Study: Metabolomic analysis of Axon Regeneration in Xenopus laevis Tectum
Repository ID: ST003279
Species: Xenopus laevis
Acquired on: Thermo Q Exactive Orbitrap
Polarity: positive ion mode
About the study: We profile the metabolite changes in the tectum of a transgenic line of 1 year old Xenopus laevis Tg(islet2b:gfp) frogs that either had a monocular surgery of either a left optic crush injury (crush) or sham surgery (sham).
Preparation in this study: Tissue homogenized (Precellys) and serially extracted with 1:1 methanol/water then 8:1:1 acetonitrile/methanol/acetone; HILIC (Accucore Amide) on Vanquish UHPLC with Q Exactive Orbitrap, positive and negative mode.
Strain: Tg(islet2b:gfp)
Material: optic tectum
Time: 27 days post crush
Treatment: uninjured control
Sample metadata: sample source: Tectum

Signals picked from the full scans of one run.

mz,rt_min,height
280.299,0.27,7.9e5
195.122,0.27,7.5e5
308.242,0.27,7.5e5
465.260,0.27,7.3e5
242.284,0.27,7.2e5
186.185,0.27,7.0e5
437.234,0.27,6.9e5
200.200,0.27,6.8e5
87.092,0.27,6.7e5
255.156,0.27,6.7e5
338.260,0.27,6.5e5
240.180,0.27,6.5e5
228.232,0.27,6.5e5
285.327,0.27,6.4e5
272.294,0.27,6.2e5
146.018,0.27,6.2e5
254.283,0.27,6.2e5
372.258,0.27,6.1e5
141.138,0.27,6.1e5
144.138,0.27,5.9e5
182.190,0.27,5.9e5
121.016,0.27,5.8e5
148.096,0.27,5.7e5
571.299,0.27,5.5e5
251.185,0.27,5.4e5
313.320,0.27,5.3e5
520.331,0.27,5.2e5
400.305,0.27,5.0e5
140.068,0.27,4.9e5
615.325,0.27,4.9e5
156.042,0.27,4.8e5
268.211,0.27,4.8e5
472.362,0.27,4.6e5
242.247,0.27,4.6e5
117.102,0.27,4.6e5
541.261,0.27,4.5e5
405.260,0.27,4.5e5
342.101,0.27,4.5e5
296.242,0.27,4.4e5
425.286,0.27,4.4e5
250.201,0.27,4.4e5
258.278,0.27,4.3e5
312.361,0.27,4.3e5
239.148,0.27,4.2e5
506.323,0.27,4.2e5
434.265,0.27,4.2e5
127.123,0.27,4.2e5
259.114,0.27,4.2e5
294.278,0.27,4.1e5
82.053,0.27,4.1e5
439.221,0.27,4.0e5
165.138,0.27,3.9e5
316.320,0.27,3.8e5
336.273,0.27,3.6e5
285.289,0.27,3.6e5
387.086,0.27,3.5e5
181.133,0.27,3.4e5
347.130,0.27,3.4e5
169.169,0.27,3.4e5
391.192,0.27,3.3e5
564.357,0.27,3.2e5
585.287,0.27,3.2e5
317.048,0.27,3.1e5
222.169,0.27,3.1e5
721.348,0.27,3.0e5
155.154,0.27,3.0e5
328.320,0.27,3.0e5
310.273,0.27,3.0e5
130.122,0.27,2.9e5
240.966,0.27,2.9e5
88.111,0.27,2.8e5
87.094,0.27,2.8e5
326.253,0.27,2.8e5
303.140,0.27,2.8e5
462.296,0.27,2.8e5
388.393,0.27,2.7e5
368.288,0.27,2.7e5
277.077,0.27,2.6e5
455.195,0.27,2.6e5
340.320,0.27,2.6e5
141.102,0.27,2.6e5
340.393,0.27,2.6e5
205.190,0.27,2.5e5
202.180,0.27,2.5e5
376.356,0.27,2.4e5
428.336,0.27,2.4e5
226.951,0.27,2.4e5
193.181,0.27,2.4e5
179.035,0.27,2.4e5
334.286,0.27,2.3e5
276.268,0.27,2.3e5
271.274,0.27,2.3e5
363.140,0.27,2.3e5
479.094,0.27,2.3e5
99.056,0.27,2.3e5
560.414,0.27,2.3e5
347.166,0.27,2.1e5
210.133,0.27,2.1e5
174.185,0.27,2.1e5
146.154,0.27,2.1e5
807.403,0.27,2.1e5
144.102,0.27,2.0e5
407.166,0.27,2.0e5
340.257,0.27,2.0e5
329.171,0.27,2.0e5
283.174,0.27,2.0e5
115.123,0.27,2.0e5
106.951,0.27,2.0e5
416.284,0.27,1.9e5
123.092,0.27,1.9e5
142.159,0.27,1.9e5
242.211,0.27,1.9e5
316.276,0.27,1.9e5
501.218,0.27,1.9e5
155.117,0.27,1.9e5
796.539,0.27,1.8e5
183.162,0.27,1.7e5
240.268,0.27,1.7e5
608.383,0.27,1.7e5
134.096,0.27,1.7e5
169.133,0.27,1.7e5
172.133,0.27,1.7e5
350.166,0.27,1.7e5
181.169,0.27,1.6e5
460.310,0.27,1.6e5
196.144,0.27,1.5e5
189.052,0.27,1.4e5
226.252,0.27,1.4e5
354.284,0.27,1.4e5
321.130,0.29,1.5e6
326.377,0.29,1.4e6
522.318,0.29,1.4e6
312.289,0.29,1.3e6
654.396,0.29,1.3e6
409.182,0.29,1.3e6
432.279,0.29,1.2e6
453.208,0.29,1.1e6
444.331,0.29,1.1e6
348.325,0.29,9.3e5
527.273,0.29,9.1e5
449.286,0.29,7.9e5
537.338,0.29,7.7e5
368.424,0.29,7.7e5
114.128,0.29,7.4e5
497.234,0.29,6.8e5
499.221,0.29,6.1e5
91.054,0.29,5.4e5
729.416,0.29,5.2e5
342.336,0.29,5.1e5
214.216,0.29,4.8e5
155.144,0.29,4.1e5
71.082,0.29,3.9e5
659.351,0.29,3.6e5
97.040,0.29,3.0e5
188.164,0.29,2.8e5
669.416,0.29,2.4e5
752.513,0.29,2.2e5
280.190,0.29,2.2e5
299.305,0.29,2.1e5
212.200,0.29,1.6e5
111.092,0.31,1.3e6
94.065,0.31,1.3e6
641.364,0.31,1.3e6
675.325,0.31,1.2e6
664.461,0.31,1.2e6
509.286,0.31,1.1e6
90.977,0.31,1.1e6
698.422,0.31,1.1e6
543.247,0.31,1.1e6
106.046,0.31,9.8e5
97.076,0.31,9.3e5
108.081,0.31,8.9e5
685.390,0.31,8.3e5
105.104,0.31,8.2e5
101.108,0.31,7.6e5
81.988,0.31,7.4e5
104.992,0.31,7.1e5
708.487,0.31,7.1e5
366.291,0.31,7.0e5
374.341,0.31,6.4e5
581.364,0.31,6.2e5
371.091,0.31,6.1e5
121.974,0.31,5.9e5
742.448,0.31,5.7e5
285.328,0.31,5.6e5
270.315,0.31,5.1e5
172.979,0.31,5.0e5
74.072,0.31,5.0e5
116.143,0.31,4.8e5
85.076,0.31,4.6e5
481.260,0.31,4.5e5
786.474,0.31,4.3e5
625.390,0.31,4.2e5
150.127,0.31,3.9e5
90.092,0.31,3.9e5
129.138,0.31,3.8e5
122.096,0.31,3.8e5
773.443,0.31,3.6e5
405.052,0.31,3.6e5
301.074,0.31,3.5e5
75.094,0.31,3.1e5
516.388,0.31,2.8e5
389.250,0.31,2.8e5
114.066,0.31,2.6e5
830.500,0.31,2.6e5
703.378,0.31,2.5e5
525.286,0.31,2.4e5
106.086,0.31,2.4e5
550.349,0.31,2.3e5
550.627,0.31,2.0e5
342.211,0.31,1.9e5
138.066,0.31,1.9e5
617.322,0.31,1.7e5
230.247,0.31,1.6e5
386.237,0.31,1.6e5
176.143,0.31,1.3e5
284.205,0.43,1.9e5
87.092,0.47,3.7e5
254.283,0.47,3.6e5
499.220,0.47,3.4e5
342.335,0.47,3.3e5
729.416,0.47,2.6e5
258.278,0.47,2.2e5
299.305,0.47,1.9e5
193.181,0.47,1.7e5
115.123,0.47,1.5e5
560.414,0.47,1.5e5
334.286,0.47,1.3e5
807.403,0.47,1.3e5
340.356,0.47,1.2e5
118.086,0.48,1.5e6
305.156,0.48,1.4e6
233.200,0.48,1.4e6
353.144,0.48,1.4e6
273.166,0.48,1.4e6
344.227,0.48,1.4e6
324.150,0.48,1.3e6
261.130,0.48,1.3e6
139.123,0.48,1.2e6
300.201,0.48,1.2e6
532.382,0.48,1.2e6
125.107,0.48,1.1e6
576.408,0.48,1.1e6
296.294,0.48,1.1e6
346.309,0.48,1.0e6
388.253,0.48,1.0e6
118.123,0.48,9.4e5
566.343,0.48,9.0e5
610.369,0.48,8.8e5
488.356,0.48,8.5e5
620.435,0.48,8.4e5
228.268,0.48,8.3e5
144.982,0.48,8.3e5
337.145,0.48,8.2e5
432.279,0.48,8.1e5
349.182,0.48,8.0e5
318.278,0.48,7.9e5
203.175,0.48,7.7e5
365.156,0.48,7.7e5
312.288,0.48,7.6e5
277.113,0.48,7.5e5
215.125,0.48,7.5e5
132.102,0.48,7.3e5
597.338,0.48,7.2e5
153.138,0.48,7.2e5
270.278,0.48,7.1e5
522.317,0.48,6.8e5
208.117,0.48,6.8e5
654.395,0.48,6.6e5
553.312,0.48,6.4e5
631.299,0.48,6.3e5
326.377,0.48,6.3e5
321.130,0.48,6.2e5
641.364,0.48,6.2e5
116.107,0.48,6.1e5
313.197,0.48,5.8e5
409.182,0.48,5.6e5
314.304,0.48,5.5e5
509.286,0.48,5.3e5
111.092,0.48,5.2e5
698.421,0.48,5.0e5
196.205,0.48,5.0e5
664.461,0.48,4.9e5
587.273,0.48,4.9e5
675.325,0.48,4.8e5
444.330,0.48,4.8e5
453.208,0.48,4.8e5
173.078,0.48,4.8e5
493.312,0.48,4.7e5
277.104,0.48,4.7e5
233.078,0.48,4.5e5
478.291,0.48,4.4e5
328.232,0.48,4.4e5
476.305,0.48,4.4e5
242.283,0.48,4.3e5
212.149,0.48,4.1e5
368.424,0.48,4.1e5
543.247,0.48,4.1e5
130.159,0.48,4.1e5
240.180,0.48,4.1e5
393.208,0.48,4.0e5
195.122,0.48,4.0e5
483.247,0.48,3.9e5
308.242,0.48,3.9e5
119.118,0.48,3.9e5
141.138,0.48,3.7e5
331.208,0.48,3.7e5
132.003,0.48,3.7e5
472.362,0.48,3.6e5
527.273,0.48,3.5e5
158.153,0.48,3.5e5
146.980,0.48,3.5e5
449.286,0.48,3.5e5
280.299,0.48,3.4e5
537.338,0.48,3.4e5
182.190,0.48,3.4e5
366.291,0.48,3.3e5
330.314,0.48,3.3e5
348.325,0.48,3.3e5
719.351,0.48,3.3e5
302.283,0.48,3.2e5
371.091,0.48,3.2e5
255.156,0.48,3.1e5
497.234,0.48,3.1e5
742.447,0.48,3.0e5
571.298,0.48,3.0e5
270.314,0.48,3.0e5
685.390,0.48,3.0e5
172.169,0.48,2.9e5
285.327,0.48,2.9e5
186.185,0.48,2.9e5
374.340,0.48,2.9e5
708.486,0.48,2.7e5
520.331,0.48,2.7e5
200.200,0.48,2.6e5
251.184,0.48,2.6e5
156.042,0.48,2.6e5
763.377,0.48,2.5e5
144.138,0.48,2.5e5
465.260,0.48,2.5e5
91.054,0.48,2.4e5
581.364,0.48,2.4e5
387.086,0.48,2.4e5
506.323,0.48,2.4e5
437.234,0.48,2.3e5
127.123,0.48,2.3e5
228.231,0.48,2.3e5
114.128,0.48,2.3e5
338.260,0.48,2.3e5
425.286,0.48,2.3e5
272.294,0.48,2.2e5
90.977,0.48,2.2e5
313.320,0.48,2.1e5
434.265,0.48,2.1e5
312.361,0.48,2.1e5
71.082,0.48,2.1e5
239.148,0.48,2.0e5
155.144,0.48,2.0e5
129.138,0.48,2.0e5
541.260,0.48,2.0e5
481.260,0.48,1.9e5
294.278,0.48,1.9e5
242.247,0.48,1.9e5
160.133,0.48,1.9e5
615.325,0.48,1.9e5
214.216,0.48,1.9e5
148.096,0.48,1.9e5
140.068,0.48,1.7e5
250.201,0.48,1.7e5
400.304,0.48,1.7e5
268.211,0.48,1.7e5
405.260,0.48,1.7e5
428.336,0.48,1.7e5
439.220,0.48,1.7e5
372.258,0.48,1.7e5
116.143,0.48,1.6e5
301.074,0.48,1.6e5
342.101,0.48,1.6e5
122.096,0.48,1.5e5
495.089,0.48,1.5e5
328.320,0.48,1.5e5
405.052,0.48,1.5e5
222.169,0.48,1.5e5
206.102,0.48,1.5e5
310.273,0.48,1.5e5
121.974,0.48,1.5e5
462.296,0.48,1.5e5
516.387,0.48,1.4e5
752.513,0.48,1.4e5
376.356,0.48,1.4e5
659.351,0.48,1.4e5
165.138,0.48,1.4e5
172.979,0.48,1.4e5
285.289,0.48,1.4e5
181.133,0.48,1.3e5
296.242,0.48,1.3e5
316.320,0.48,1.3e5
564.357,0.48,1.3e5
786.473,0.48,1.3e5
226.951,0.48,1.3e5
